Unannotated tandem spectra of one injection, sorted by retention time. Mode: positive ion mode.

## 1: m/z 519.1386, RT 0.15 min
intense [30-100%]: 299.0611,167.0557 | moderate [10-30%]: 344.9771,91.0575,149.0451,281.0524,415.0360 | faint [0-10%]: 283.0300,239.0942,359.0300,463.7441

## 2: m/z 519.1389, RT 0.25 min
intense [30-100%]: 299.0614,167.0555 | moderate [10-30%]: 91.0576,344.9766,149.0452,415.0362,281.0511 | faint [0-10%]: 359.0307,283.0298,225.0434,239.0949,223.0630,211.9982

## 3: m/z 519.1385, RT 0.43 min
intense [30-100%]: 299.0611,167.0560 | moderate [10-30%]: 91.0575,344.9760,149.0449,415.0363,359.0299,283.0301,281.0532 | faint [0-10%]: 239.0957,225.0418

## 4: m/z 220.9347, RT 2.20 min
intense [30-100%]: 90.9767 | moderate [10-30%]: 174.9849 | faint [0-10%]: 137.0962,175.1482,198.0010,165.0915,111.0805,193.1588,161.0968,109.1012

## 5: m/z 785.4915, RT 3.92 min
intense [30-100%]: 785.4883 | moderate [10-30%]: 86.0602,112.0871 | faint [0-10%]: 497.3405,517.8752,389.9487,91.9288,212.7645,116.9618

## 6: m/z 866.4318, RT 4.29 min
intense [30-100%]: 866.4323 | moderate [10-30%]: 579.2927,379.2054,422.1128 | faint [0-10%]: 397.2144,381.2192,282.0516,298.1484,519.2657,464.1368,345.7601,331.0836,112.0871,312.0623,404.1034,430.5289,98.0590,402.1621,297.2984

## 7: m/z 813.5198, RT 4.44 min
intense [30-100%]: 813.5186,86.0602 | moderate [10-30%]: 112.0871 | faint [0-10%]: 113.0712,131.0817,525.3787,278.9301,195.1633,79.0634

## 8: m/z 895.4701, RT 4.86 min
intense [30-100%]: 311.2570,895.4724,585.2224,256.9591,274.9691,176.9924 | moderate [10-30%]: 195.0030,567.2090,505.2543,81.0700 | faint [0-10%]: 83.0858,121.1014,413.2057,337.8319,95.0853,349.0083,877.4583,762.6319,338.2121,490.8543,157.1911,473.7785,640.9398,348.9206,137.1330,109.1017

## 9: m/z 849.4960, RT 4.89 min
intense [30-100%]: 285.2429,299.2583,313.2719 | moderate [10-30%]: 95.0857 | faint [0-10%]: 537.2487,81.0701,849.5038,109.1015,85.1013,499.4537,642.5391,560.5136,227.1484,172.1621

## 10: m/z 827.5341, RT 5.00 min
intense [30-100%]: 313.2732 | moderate [10-30%]: 155.0103,327.2900 | faint [0-10%]: 399.2735,98.9843,827.5349,109.0284,109.1013,95.0856,85.1015,81.0700,83.0859,81.0336

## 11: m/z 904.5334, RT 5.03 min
intense [30-100%]: 311.2576,325.2737 | moderate [10-30%]: 81.0701,95.0857 | faint [0-10%]: 83.0858,109.1011,204.1745,121.1015,155.0102,97.1013

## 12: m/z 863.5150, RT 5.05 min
intense [30-100%]: 299.2578,863.5233,313.2734,327.2894,537.2443,429.2372 | moderate [10-30%]: 95.0857,519.2318,204.1746,457.2763 | faint [0-10%]: 285.2422,81.0703,447.3498,205.1774,109.1013,845.5209,176.9925,795.2042,283.0183,537.4725,85.1013,83.0855,694.1202,530.4722,816.7845,129.9997,91.9229,139.0009

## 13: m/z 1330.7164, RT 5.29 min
intense [30-100%]: 329.2686,155.0105,553.2778 | moderate [10-30%]: 571.2884,98.9842 | faint [0-10%]: 409.2354,317.0624,383.2802,401.2910,97.1014,75.0444,83.0856,261.0358

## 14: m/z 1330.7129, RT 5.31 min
intense [30-100%]: 329.2686,155.0105,553.2783 | moderate [10-30%]: 571.2883,98.9842 | faint [0-10%]: 401.2919,317.0617,383.2793,75.0445,409.2359,335.0740,97.1012,83.0856

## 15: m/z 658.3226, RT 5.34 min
intense [30-100%]: 426.2278 | moderate [10-30%]: 234.0398,398.2330 | faint [0-10%]: 115.0867

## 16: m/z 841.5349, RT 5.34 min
intense [30-100%]: 327.2893 | moderate [10-30%]: 302.1511,155.0105 | faint [0-10%]: 303.1542,98.9842,399.2744,95.0856,204.1749,313.2732,109.0285,109.1013,81.0701,83.0858,97.1012,81.0337,85.1014

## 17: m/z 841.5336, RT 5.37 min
intense [30-100%]: 327.2893 | moderate [10-30%]: 302.1512,155.0105,303.1545 | faint [0-10%]: 204.1749,399.2747,98.9843,95.0856,313.2731,109.0286,109.1013,97.1013,81.0338,81.0702,83.0858,205.1785,85.1015

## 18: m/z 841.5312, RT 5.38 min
intense [30-100%]: 327.2893,302.1512 | moderate [10-30%]: 155.0105,303.1542 | faint [0-10%]: 98.9842,204.1748,399.2746,313.2730,95.0856,81.0701,109.0285,109.1012,97.1013,81.0337,83.0857,205.1781,85.1013

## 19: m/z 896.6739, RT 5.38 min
intense [30-100%]: 302.1513 | moderate [10-30%]: 204.1749,896.6744 | faint [0-10%]: 222.1855

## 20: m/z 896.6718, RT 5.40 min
intense [30-100%]: 302.1512,204.1749 | moderate [10-30%]: 896.6740 | faint [0-10%]: 222.1855

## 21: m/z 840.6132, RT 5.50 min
intense [30-100%]: 302.1512,204.1749 | moderate [10-30%]: 840.6111 | faint [0-10%]: 222.1855,260.1045

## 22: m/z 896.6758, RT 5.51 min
intense [30-100%]: 302.1512 | moderate [10-30%]: 204.1748,896.6744 | faint [0-10%]: 222.1854

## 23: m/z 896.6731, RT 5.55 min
intense [30-100%]: 302.1512 | moderate [10-30%]: 204.1749,896.6745 | faint [0-10%]: 222.1855

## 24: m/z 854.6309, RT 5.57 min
intense [30-100%]: 302.1512 | moderate [10-30%]: 204.1749,854.6274 | faint [0-10%]: 304.1669,222.1856,178.1591

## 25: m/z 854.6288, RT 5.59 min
intense [30-100%]: 302.1512 | moderate [10-30%]: 204.1749,854.6276 | faint [0-10%]: 304.1664,222.1855,178.1593

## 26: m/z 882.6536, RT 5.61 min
intense [30-100%]: 302.1511 | moderate [10-30%]: 204.1748,882.6575 | faint [0-10%]: 222.1859,283.2626

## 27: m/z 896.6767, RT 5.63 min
intense [30-100%]: 302.1511 | moderate [10-30%]: 204.1748,896.6748 | faint [0-10%]: 222.1853

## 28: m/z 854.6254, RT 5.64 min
intense [30-100%]: 302.1512 | moderate [10-30%]: 204.1749,854.6272 | faint [0-10%]: 222.1854,304.1669,178.1591

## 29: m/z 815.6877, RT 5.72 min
intense [30-100%]: 815.6882,178.1592 | moderate [10-30%]: 543.4518,529.4366 | faint [0-10%]: 366.3009,116.0707,352.2853,322.3103,499.4635,308.2947,293.2217,538.4940,97.1011,83.0857,81.0702,485.4476,95.0856

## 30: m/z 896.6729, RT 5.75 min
intense [30-100%]: 302.1512 | moderate [10-30%]: 204.1748,896.6742 | faint [0-10%]: 222.1856

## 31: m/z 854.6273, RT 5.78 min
intense [30-100%]: 302.1512 | moderate [10-30%]: 204.1750,854.6271 | faint [0-10%]: 222.1859,304.1674,178.1598

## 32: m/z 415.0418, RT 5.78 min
intense [30-100%]: 415.0429,116.0529,172.1156 | moderate [10-30%]: 119.0856,229.9732,88.0216 | faint [0-10%]: 128.1436,286.0360

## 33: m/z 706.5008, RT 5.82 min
intense [30-100%]: 495.2661,439.2035,551.3290,607.3916,663.4542 | moderate [10-30%]: 383.1408 | faint [0-10%]: 565.4772,327.0778

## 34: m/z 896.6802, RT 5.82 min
intense [30-100%]: 302.1510 | moderate [10-30%]: 204.1750,896.6747 | faint [0-10%]: 222.1854

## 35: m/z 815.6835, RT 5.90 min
intense [30-100%]: 815.6885,178.1591 | moderate [10-30%]: 543.4522,529.4370 | faint [0-10%]: 366.3007,116.0708,352.2852,322.3106,293.2228,308.2954,499.4629,485.4432,83.0858

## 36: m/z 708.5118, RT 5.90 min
intense [30-100%]: 495.2660,607.3914,439.2035,551.3287,663.4542 | moderate [10-30%]: 383.1410 | faint [0-10%]: 327.0777

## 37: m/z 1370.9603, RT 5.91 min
intense [30-100%]: 663.4547,495.2662,607.3919,551.3287,439.2034 | moderate [10-30%]: 383.1399,708.5134

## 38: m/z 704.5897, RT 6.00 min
intense [30-100%]: 311.2940,519.3766 | moderate [10-30%]: 485.3897 | faint [0-10%]: 283.2633,81.0700,109.1013,95.0856,85.1014

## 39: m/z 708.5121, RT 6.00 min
intense [30-100%]: 495.2659,607.3913,439.2036,551.3285,663.4547 | moderate [10-30%]: 567.4986,383.1411 | faint [0-10%]: 327.0776,95.0856,313.2729

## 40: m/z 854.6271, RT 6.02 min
intense [30-100%]: 302.1512 | moderate [10-30%]: 204.1749,854.6248 | faint [0-10%]: 222.1855,304.1664,178.1593

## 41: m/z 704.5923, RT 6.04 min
intense [30-100%]: 311.2940,519.3767 | moderate [10-30%]: 485.3893,283.2621 | faint [0-10%]: 91.0581,81.0701,95.0856,285.0095,297.2778,357.0676

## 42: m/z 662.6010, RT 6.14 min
intense [30-100%]: 311.2940,309.2784 | moderate [10-30%]: 496.2701,552.3333,440.2071,608.3957 | faint [0-10%]: 237.1117,495.2685,439.2037,384.1461,523.4732,81.0701,83.0857,327.0784,383.1430,97.1014,95.0857,109.1014

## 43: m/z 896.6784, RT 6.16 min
intense [30-100%]: 302.1510,283.2628 | moderate [10-30%]: 204.1749,896.6685 | faint [0-10%]: 222.1852,358.2151,85.1013,89.0598

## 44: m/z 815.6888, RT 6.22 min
intense [30-100%]: 815.6881,178.1591 | moderate [10-30%]: 543.4514,529.4363 | faint [0-10%]: 322.3120,116.0707,366.3023,352.2864,293.2220,81.0701,485.4531,499.4638,95.0857,83.0859,97.1013,308.2935,135.1169

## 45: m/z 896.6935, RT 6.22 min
intense [30-100%]: 302.1512,283.2629 | moderate [10-30%]: 204.1749 | faint [0-10%]: 222.1861,358.2140,89.0598,85.1013

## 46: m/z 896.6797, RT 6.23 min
intense [30-100%]: 302.1512,283.2629 | moderate [10-30%]: 204.1748,896.6696 | faint [0-10%]: 222.1852,89.0597,85.1014,358.2144,215.0700

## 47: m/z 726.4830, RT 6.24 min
intense [30-100%]: 116.0530,88.0217,726.4804 | faint [0-10%]: 148.0251,680.4769

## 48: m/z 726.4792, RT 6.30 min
intense [30-100%]: 116.0529,88.0217,726.4797 | faint [0-10%]: 148.0250,680.4750

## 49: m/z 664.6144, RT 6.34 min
intense [30-100%]: 311.2938,309.2782 | moderate [10-30%]: 237.1122,209.1173,275.1649,517.4631,293.1751 | faint [0-10%]: 95.0856,191.1064,284.2666,83.0857,283.2639,149.0966,229.1595,165.0910,247.1698,81.0701,563.4703,496.2691,257.1539,97.1013,201.1636

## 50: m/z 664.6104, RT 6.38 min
intense [30-100%]: 311.2940,309.2783 | moderate [10-30%]: 517.4624,275.1640,209.1174,237.1124,293.1738,149.0961,229.1591 | faint [0-10%]: 191.1075,247.1700,165.0913,95.0857,83.0858,219.1015,257.1534,283.2634,201.1641,81.0701,97.1015,311.1846,121.1014,107.0855,109.1013,284.2664,563.4683,447.3483

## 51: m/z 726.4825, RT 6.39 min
intense [30-100%]: 116.0530,88.0217,726.4794 | faint [0-10%]: 148.0253,95.0855,680.4717,453.3546,109.1014,81.0702,551.5038

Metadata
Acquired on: Q-Exactive
Study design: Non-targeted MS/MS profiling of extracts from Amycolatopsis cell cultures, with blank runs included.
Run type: blank
Method: Q-Exactive LC-MS/MS
Data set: Amycolatopsis Extracts
